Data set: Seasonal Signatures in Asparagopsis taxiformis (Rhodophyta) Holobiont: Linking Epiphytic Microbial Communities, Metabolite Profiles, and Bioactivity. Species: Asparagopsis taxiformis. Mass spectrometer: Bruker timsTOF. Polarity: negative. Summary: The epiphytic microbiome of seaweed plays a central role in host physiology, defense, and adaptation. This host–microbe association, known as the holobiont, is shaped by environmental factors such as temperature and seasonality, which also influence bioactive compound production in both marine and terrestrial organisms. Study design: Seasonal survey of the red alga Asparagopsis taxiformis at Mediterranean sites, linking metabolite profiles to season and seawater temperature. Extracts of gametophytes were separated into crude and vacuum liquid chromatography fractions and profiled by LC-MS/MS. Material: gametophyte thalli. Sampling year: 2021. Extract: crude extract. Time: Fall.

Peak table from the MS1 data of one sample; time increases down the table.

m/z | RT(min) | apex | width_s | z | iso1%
300.8849 | 0.23 | 1.3e3 | 5 | - | -
296.8942 | 0.25 | 9.8e2 | 9 | - | -
376.8604 | 0.28 | 1.3e3 | 8 | - | -
143.9156 | 0.37 | 1.5e3 | 5 | - | -
157.0138 | 0.47 | 3.4e3 | 7 | - | -
347.0046 | 0.47 | 3.3e3 | 7 | - | -
102.9568 | 0.47 | 2.8e3 | 9 | - | -
114.0196 | 0.50 | 3.8e3 | 9 | - | -
176.8982 | 0.50 | 3.8e3 | 9 | - | -
347.0285 | 0.50 | 3.7e3 | 9 | - | -
520.9933 | 0.50 | 3.7e3 | 7 | - | -
365.0317 | 0.50 | 3.7e3 | 9 | - | -
374.8302 | 0.50 | 3.5e3 | 7 | - | -
540.8987 | 0.50 | 2.8e3 | 7 | - | -
172.0616 | 0.50 | 2.5e3 | 11 | - | -
401.7839 | 0.53 | 3.6e3 | 7 | - | -
372.8267 | 0.53 | 3.2e3 | 9 | - | -
311.0500 | 0.53 | 2.7e3 | 11 | - | -
184.8651 | 0.53 | 2.5e3 | 7 | - | -
300.6833 | 0.56 | 3.1e3 | 11 | - | -
318.9935 | 0.56 | 3.0e3 | 11 | - | -
156.8881 | 0.56 | 2.5e3 | 9 | - | -
134.9856 | 0.56 | 2.3e3 | 7 | - | -
132.9698 | 0.59 | 3.9e3 | 9 | - | -
238.9064 | 0.59 | 3.6e3 | 7 | - | -
236.9921 | 0.59 | 3.2e3 | 10 | - | -
241.0182 | 0.59 | 3.2e3 | 7 | - | -
117.0044 | 0.59 | 2.7e3 | 10 | - | -
198.8401 | 0.62 | 3.7e3 | 15 | - | -
202.8359 | 0.62 | 3.7e3 | 15 | - | -
317.0045 | 0.62 | 3.2e3 | 12 | - | -
356.8730 | 0.62 | 2.6e3 | 7 | - | -
344.9993 | 0.65 | 3.8e3 | 10 | - | -
247.9792 | 0.65 | 3.6e3 | 7 | - | -
466.7662 | 0.65 | 3.5e3 | 10 | - | -
346.6723 | 0.65 | 3.1e3 | 10 | - | -
464.7688 | 0.65 | 2.0e3 | 8 | - | -
340.6766 | 0.68 | 2.7e3 | 11 | - | -
160.9767 | 0.68 | 1.8e3 | 11 | - | -
220.9962 | 0.70 | 1.4e3 | 6 | - | -
